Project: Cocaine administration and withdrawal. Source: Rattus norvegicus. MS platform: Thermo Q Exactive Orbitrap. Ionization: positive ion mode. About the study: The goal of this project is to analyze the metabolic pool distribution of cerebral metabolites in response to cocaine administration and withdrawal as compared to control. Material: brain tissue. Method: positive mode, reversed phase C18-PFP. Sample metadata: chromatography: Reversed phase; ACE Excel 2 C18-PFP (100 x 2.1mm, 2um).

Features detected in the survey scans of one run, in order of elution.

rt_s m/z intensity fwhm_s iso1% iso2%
265 985.7 3.6e4 6 - -
265 836.7 3.5e4 3 - -
265 642.0 3.5e4 2 46 -
266 204.9 1.1e5 9 - -
266 200.9 7.6e4 55 - -
266 175.0 5.0e4 47 - -
266 487.5 3.2e4 2 - -
266 481.4 3.2e4 3 - -
266 650.2 3.1e4 3 - -
266 635.0 3.1e4 3 - -
266 472.3 2.8e4 3 - -
266 655.5 9.8e4 2 - -
266 496.1 7.0e4 2 - -
266 290.2 4.5e4 3 - -
266 497.3 4.3e4 3 - -
266 775.5 4.2e4 2 - -
266 236.1 3.7e4 5 - -
266 847.1 3.6e4 3 - -
266 291.2 2.9e4 3 - -
266 492.5 2.9e4 2 - -
266 970.4 2.7e4 3 - -
267 187.0 9.7e4 54 - -
267 938.7 6.9e4 2 - -
267 951.7 4.4e4 3 67 -
267 966.8 3.8e4 4 - -
267 846.0 3.5e4 3 - -
267 952.3 3.4e4 4 - -
267 507.1 6.7e4 1 48 -
267 769.9 5.3e4 2 - -
267 946.2 5.1e4 3 61 -
267 856.6 4.0e4 2 58 -
267 791.1 3.9e4 3 - -
267 875.0 3.4e4 2 - -
267 777.2 3.2e4 3 - -
267 498.5 3.0e4 3 - -
267 850.8 2.9e4 3 - -
267 494.0 2.7e4 2 - -
267 283.5 2.7e4 4 - -
267 670.0 7.2e4 2 - -
267 873.5 5.5e4 3 47 -
267 884.7 5.1e4 4 - -
267 932.8 4.8e4 4 - -
267 892.1 4.8e4 2 - -
267 975.0 4.6e4 3 - -
267 851.8 4.3e4 3 - -
267 722.2 4.0e4 2 65 -
267 900.9 3.8e4 3 60 -
267 891.2 3.7e4 3 - -
267 851.3 3.7e4 3 - -
267 783.6 3.5e4 3 55 -
267 941.5 3.1e4 3 - -
267 962.2 3.1e4 2 - -
267 790.5 3.0e4 3 - -
267 967.3 2.9e4 4 95 -
267 702.4 2.8e4 3 - -
267 940.8 2.7e4 2 - -
267 775.9 2.6e4 2 - -
268 816.5 8.7e4 2 54 -
268 247.2 8.3e4 3 - -
268 810.2 7.6e4 3 76 -
268 886.6 6.8e4 2 66 -
268 819.2 6.6e4 3 - -
268 877.1 6.1e4 2 - -
268 806.0 5.8e4 1 - -
268 878.3 5.8e4 3 43 -
268 684.5 5.8e4 2 - -
268 859.4 5.1e4 2 - -
268 284.0 5.0e4 4 - -
268 881.6 4.7e4 2 54 -
268 943.6 4.4e4 2 56 -
268 879.1 4.2e4 5 - -
268 825.1 4.0e4 5 - -
268 876.3 3.9e4 3 - -
268 724.8 3.8e4 3 43 -
268 953.7 3.7e4 3 49 -
268 883.3 3.7e4 4 - -
268 913.3 3.4e4 2 - -
268 470.8 3.3e4 2 - -
268 509.4 3.2e4 2 - -
268 740.9 3.1e4 2 - -
268 703.0 3.0e4 3 51 -
268 868.3 2.9e4 7 - -
268 794.5 2.7e4 2 51 -
268 720.3 2.7e4 4 - -
268 776.6 2.7e4 3 - -
268 809.1 8.0e4 3 - -
268 465.6 7.1e4 4 - -
268 815.4 6.1e4 2 - -
268 818.2 6.1e4 3 - -
268 449.4 5.3e4 3 - -
268 880.4 4.9e4 3 - -
268 872.9 4.2e4 2 - -
268 450.3 4.1e4 2 - -
268 859.8 4.0e4 3 - -
268 813.2 3.8e4 3 - -
268 919.1 3.3e4 2 - -
268 505.3 3.3e4 3 - -
268 833.8 3.0e4 2 - -
268 832.4 2.6e4 3 - -
269 448.6 4.9e4 2 - -
269 870.7 4.9e4 2 - -
269 805.3 4.9e4 4 - -
269 257.9 4.9e4 3 - -
269 821.0 4.2e4 2 57 -
269 838.9 4.2e4 3 - -
269 254.1 3.3e4 3 - -
269 384.2 3.2e4 4 40 -
269 957.0 3.1e4 3 - -
269 519.1 3.1e4 3 - -
269 520.6 3.1e4 2 27 -
269 926.8 2.9e4 3 - -
269 837.9 2.7e4 4 - -
269 210.2 1.1e5 3 - -
269 208.2 1.0e5 3 - -
269 529.0 9.4e4 2 52 -
269 206.9 6.4e4 4 - -
269 231.2 5.4e4 3 - -
269 268.0 4.5e4 3 - -
269 511.9 4.4e4 2 - -
269 433.7 4.2e4 2 - -
269 531.4 4.0e4 2 - -
269 268.8 3.5e4 6 - -
269 389.4 3.0e4 5 - -
270 699.2 5.9e4 2 64 19
270 535.6 5.1e4 2 - -
270 887.2 4.8e4 4 - -
270 969.1 4.2e4 2 - -
270 522.7 3.6e4 2 - -
270 713.9 3.4e4 2 53 -
270 144.3 3.4e4 67 - -
270 232.1 3.2e4 4 - -
270 527.1 3.0e4 2 - -
270 540.1 6.4e4 3 - -
270 911.3 4.5e4 3 - -
270 322.2 4.2e4 4 24 -
270 541.3 4.1e4 2 - -
270 224.1 3.4e4 10 - -
270 992.5 3.0e4 4 - -
270 282.3 2.8e4 7 - -
270 542.4 3.8e4 3 - -
270 546.8 3.2e4 2 - -
271 551.0 8.8e4 3 43 -
271 537.9 3.5e4 2 - -
271 852.7 3.3e4 5 - -
271 553.4 3.1e4 2 - -
271 547.4 2.9e4 3 - -
271 562.1 7.8e4 2 - -
271 330.9 6.1e4 3 34 -
271 549.4 5.0e4 3 - -
271 743.3 3.0e4 3 - -
272 256.0 9.4e4 2 - -
272 261.2 2.7e4 6 - -
272 573.1 7.6e4 2 54 -
272 851.5 3.7e4 3 - -
272 556.0 3.3e4 2 - -
272 239.1 3.1e4 6 - -
272 918.7 2.7e4 7 - -
272 574.8 2.7e4 3 - -
272 314.1 2.6e4 6 - -
273 895.4 1.1e5 3 - -
273 192.2 9.1e4 2 - -
273 584.1 6.9e4 2 51 -
273 897.8 6.3e4 2 30 -
273 907.2 6.1e4 3 91 -
273 575.6 3.7e4 2 - -
273 193.2 3.1e4 4 - -
273 579.6 2.8e4 4 - -
273 904.5 2.7e4 5 - -
273 895.0 1.0e5 4 73 -
273 893.5 9.8e4 2 - -
273 890.2 9.1e4 3 17 15
273 900.6 5.0e4 4 - -
273 913.6 4.3e4 2 - -
273 916.6 4.1e4 2 - -
273 902.9 3.9e4 3 - -
273 336.2 3.0e4 3 - -
273 929.0 2.8e4 3 - -
273 918.1 2.7e4 3 - -
273 839.5 2.7e4 5 - -
273 915.7 2.7e4 4 - -
273 760.8 2.6e4 3 - -
273 408.3 1.1e5 3 36 -
273 827.6 8.9e4 2 - -
273 909.1 5.2e4 3 - -
273 835.1 5.1e4 3 33 -
273 840.8 4.9e4 3 40 -
273 840.0 4.9e4 3 - -
273 206.1 4.9e4 6 - -
273 889.2 4.6e4 3 - -
273 912.2 4.1e4 3 - -
273 992.8 3.4e4 3 - -
273 829.0 3.3e4 3 - -
273 901.1 3.2e4 3 - -
273 883.7 3.1e4 4 - -
273 830.0 2.9e4 3 - -
273 844.0 2.8e4 3 - -
273 596.1 2.8e4 2 - -
273 925.3 2.8e4 2 42 -
273 846.7 2.7e4 2 73 -
274 821.9 8.1e4 2 46 -
